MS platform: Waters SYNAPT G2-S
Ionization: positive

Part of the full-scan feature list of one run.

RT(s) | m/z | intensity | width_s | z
253 | 413.246 | 1.3e2 | 9 | -
253 | 154.984 | 9.0e1 | 4 | -
253 | 156.037 | 2.0e2 | 3 | -
253 | 143.951 | 1.7e2 | 3 | -
253 | 233.090 | 1.4e2 | 7 | -
253 | 193.898 | 1.2e2 | 5 | -
253 | 179.058 | 9.5e1 | 3 | -
253 | 156.884 | 7.6e1 | 5 | -
254 | 122.055 | 1.6e2 | 3 | -
254 | 392.798 | 1.0e2 | 3 | -
254 | 183.106 | 3.2e2 | 2 | -
254 | 181.980 | 1.6e2 | 8 | -
254 | 136.070 | 1.4e2 | 7 | -
254 | 152.896 | 9.9e1 | 10 | -
254 | 112.962 | 8.6e1 | 4 | -
254 | 214.908 | 3.3e2 | 18 | -
254 | 429.219 | 2.5e2 | 4 | -
254 | 279.852 | 2.3e2 | 7 | -
254 | 151.917 | 2.2e2 | 4 | -
254 | 260.927 | 1.5e2 | 4 | -
255 | 192.934 | 2.0e2 | 4 | -
255 | 177.122 | 1.7e2 | 2 | -
255 | 223.899 | 1.7e2 | 4 | -
255 | 97.956 | 9.7e1 | 5 | -
255 | 102.009 | 4.4e2 | 5 | -
255 | 301.063 | 1.6e2 | 5 | -
255 | 185.916 | 1.2e2 | 4 | -
256 | 171.144 | 2.4e2 | 3 | -
256 | 114.964 | 2.1e2 | 2 | -
256 | 413.250 | 1.8e2 | 7 | -
256 | 88.978 | 1.2e2 | 4 | -
256 | 197.897 | 9.4e1 | 4 | -
256 | 131.945 | 8.4e1 | 3 | -
256 | 98.967 | 2.0e2 | 5 | -
256 | 109.965 | 1.4e2 | 3 | -
256 | 188.929 | 1.1e2 | 3 | -
256 | 150.909 | 9.4e1 | 4 | -
256 | 122.091 | 6.7e1 | 2 | -
256 | 100.953 | 5.1e2 | 3 | -
256 | 347.799 | 1.7e2 | 6 | -
256 | 175.911 | 1.7e2 | 7 | -
256 | 307.847 | 1.5e2 | 5 | -
256 | 60.984 | 1.2e2 | 5 | -
256 | 790.310 | 9.7e1 | 13 | -
257 | 208.935 | 3.5e2 | 15 | -
257 | 143.954 | 2.4e2 | 4 | -
257 | 217.851 | 2.4e2 | 5 | -
257 | 156.035 | 2.1e2 | 9 | -
257 | 219.047 | 2.1e2 | 5 | -
257 | 179.056 | 1.1e2 | 8 | -
257 | 223.893 | 8.9e1 | 3 | -
258 | 124.951 | 2.3e2 | 6 | -
258 | 142.957 | 2.0e2 | 6 | -
258 | 242.871 | 1.2e2 | 4 | -
258 | 103.952 | 9.3e1 | 6 | -
258 | 182.954 | 3.1e2 | 5 | -
258 | 181.976 | 2.5e2 | 4 | -
258 | 245.885 | 1.6e2 | 3 | -
258 | 295.823 | 1.2e2 | 4 | -
258 | 152.051 | 2.5e2 | 10 | -
258 | 98.981 | 2.0e2 | 8 | -
258 | 217.849 | 1.8e2 | 4 | -
258 | 208.903 | 1.4e2 | 9 | -
259 | 166.952 | 2.4e2 | 5 | -
259 | 363.539 | 2.2e2 | 5 | -
259 | 118.081 | 2.1e2 | 8 | -
259 | 137.960 | 2.0e2 | 4 | -
259 | 140.063 | 1.6e2 | 10 | -
259 | 648.246 | 1.3e2 | 4 | -
260 | 219.926 | 1.6e2 | 3 | -
260 | 218.859 | 1.5e2 | 7 | -
260 | 151.914 | 1.0e2 | 2 | -
260 | 199.172 | 1.0e2 | 2 | -
260 | 168.947 | 7.6e1 | 3 | -
260 | 149.017 | 2.6e2 | 9 | -
260 | 307.849 | 1.5e2 | 4 | -
260 | 92.962 | 1.4e2 | 3 | -
260 | 163.032 | 1.3e2 | 4 | -
260 | 209.972 | 1.3e2 | 4 | -
261 | 139.958 | 2.1e2 | 8 | -
261 | 219.889 | 2.1e2 | 7 | -
261 | 177.950 | 1.8e2 | 16 | -
261 | 173.071 | 6.9e2 | 17 | -
261 | 169.899 | 2.7e2 | 3 | -
261 | 187.915 | 1.9e2 | 9 | -
261 | 193.897 | 1.6e2 | 5 | -
261 | 131.946 | 1.3e2 | 5 | -
261 | 279.853 | 2.1e2 | 3 | -
261 | 263.851 | 1.6e2 | 4 | -
261 | 275.878 | 1.7e2 | 3 | -
261 | 195.922 | 1.5e2 | 4 | -
261 | 234.923 | 1.5e2 | 6 | -
261 | 96.969 | 8.6e1 | 4 | -
262 | 268.901 | 2.5e2 | 4 | -
262 | 301.065 | 1.7e2 | 4 | -
262 | 150.908 | 1.7e2 | 3 | -
262 | 71.927 | 1.7e2 | 4 | -
262 | 128.966 | 1.2e2 | 3 | -
262 | 246.852 | 4.1e2 | 3 | -
262 | 155.967 | 2.3e2 | 20 | -
264 | 280.090 | 2.6e2 | 4 | -
264 | 210.923 | 2.1e2 | 4 | -
264 | 145.029 | 1.8e2 | 7 | -
264 | 185.916 | 1.2e2 | 3 | -
264 | 80.943 | 1.2e2 | 5 | -
264 | 398.478 | 8.6e1 | 4 | -
264 | 116.970 | 3.5e2 | 3 | -
264 | 114.964 | 3.0e2 | 3 | -
264 | 152.897 | 1.1e2 | 7 | -
264 | 624.607 | 2.4e2 | 4 | -
264 | 140.954 | 1.9e2 | 15 | -
264 | 192.932 | 1.3e2 | 2 | -
264 | 141.929 | 1.2e2 | 10 | -
264 | 161.090 | 2.2e2 | 6 | -
264 | 191.926 | 2.0e2 | 3 | -
264 | 209.975 | 1.3e2 | 3 | -
264 | 214.903 | 1.2e2 | 3 | -
265 | 230.880 | 5.8e2 | 2 | -
265 | 184.876 | 2.6e2 | 3 | -
265 | 428.017 | 1.8e2 | 1 | -
265 | 219.042 | 1.1e2 | 5 | -
265 | 790.312 | 1.0e2 | 1 | -
265 | 197.888 | 8.1e1 | 4 | -
265 | 171.142 | 4.6e2 | 3 | -
265 | 104.004 | 4.5e2 | 2 | -
265 | 117.955 | 1.2e2 | 5 | -
265 | 275.873 | 1.1e2 | 2 | -
265 | 428.021 | 2.4e2 | 2 | -
265 | 307.848 | 2.3e2 | 2 | -
265 | 301.063 | 2.0e2 | 8 | -
265 | 92.963 | 1.3e2 | 3 | -
265 | 186.893 | 1.2e2 | 4 | -
265 | 159.961 | 9.1e1 | 4 | -
265 | 150.908 | 8.9e1 | 3 | -
266 | 371.524 | 3.1e2 | 2 | -
266 | 124.952 | 2.2e2 | 4 | -
266 | 109.965 | 1.8e2 | 8 | -
266 | 624.109 | 1.4e2 | 3 | -
266 | 309.921 | 1.4e2 | 3 | -
266 | 192.150 | 1.2e2 | 3 | -
266 | 228.890 | 1.0e2 | 3 | -
266 | 302.808 | 9.2e1 | 3 | -
266 | 370.825 | 9.2e1 | 2 | -
266 | 247.856 | 7.0e1 | 2 | -
266 | 363.538 | 2.1e2 | 2 | -
266 | 413.247 | 2.0e2 | 2 | -
266 | 130.059 | 1.3e2 | 2 | -
266 | 258.874 | 4.5e2 | 5 | -
266 | 371.022 | 4.4e2 | 2 | 2
266 | 122.055 | 2.1e2 | 5 | -
266 | 219.926 | 1.5e2 | 4 | -
266 | 260.878 | 1.3e2 | 4 | -
266 | 241.874 | 4.0e2 | 6 | -
266 | 145.029 | 1.1e2 | 4 | -
267 | 191.931 | 4.5e2 | 5 | -
267 | 138.965 | 2.1e2 | 6 | -
267 | 281.090 | 7.0e1 | 2 | -
267 | 100.953 | 4.7e2 | 4 | -
267 | 141.977 | 2.8e2 | 3 | -
267 | 195.114 | 2.6e2 | 4 | -
267 | 143.953 | 1.8e2 | 11 | -
267 | 219.047 | 1.8e2 | 3 | -
267 | 131.945 | 1.1e2 | 1 | -
267 | 229.133 | 1.1e2 | 2 | -
267 | 102.950 | 1.0e2 | 2 | -
267 | 101.960 | 9.3e1 | 4 | -
267 | 138.959 | 2.6e2 | 3 | -
267 | 223.898 | 2.4e2 | 4 | -
267 | 98.952 | 2.1e2 | 1 | -
267 | 131.925 | 1.9e2 | 17 | -
267 | 80.942 | 9.2e1 | 2 | -
268 | 194.110 | 4.7e2 | 5 | -
268 | 213.877 | 2.1e2 | 4 | -
268 | 234.853 | 1.8e2 | 1 | -
268 | 241.876 | 3.7e2 | 4 | -
268 | 230.883 | 2.9e2 | 2 | -
268 | 429.220 | 1.9e2 | 2 | -
268 | 114.944 | 1.6e2 | 5 | -
268 | 128.965 | 1.3e2 | 3 | -
268 | 209.972 | 1.0e2 | 4 | -
269 | 156.956 | 4.5e2 | 10 | -
269 | 104.004 | 4.3e2 | 14 | -
269 | 236.928 | 2.9e2 | 9 | -
269 | 616.622 | 1.6e2 | 5 | -
269 | 372.526 | 1.4e2 | 4 | -
269 | 138.984 | 1.2e2 | 6 | -
269 | 158.966 | 1.1e2 | 3 | -
270 | 390.496 | 2.4e2 | 4 | -
270 | 161.003 | 1.9e2 | 3 | -
270 | 363.539 | 2.6e2 | 3 | -
270 | 193.898 | 2.6e2 | 3 | -
270 | 476.997 | 1.2e2 | 3 | -
270 | 347.799 | 9.7e1 | 4 | -
271 | 214.908 | 5.3e2 | 5 | -
271 | 688.135 | 3.3e2 | 3 | -
271 | 150.910 | 1.6e2 | 3 | -
271 | 395.661 | 1.4e2 | 4 | -
271 | 159.052 | 3.7e2 | 2 | -
271 | 157.077 | 2.8e2 | 3 | -
271 | 165.905 | 2.0e2 | 12 | -
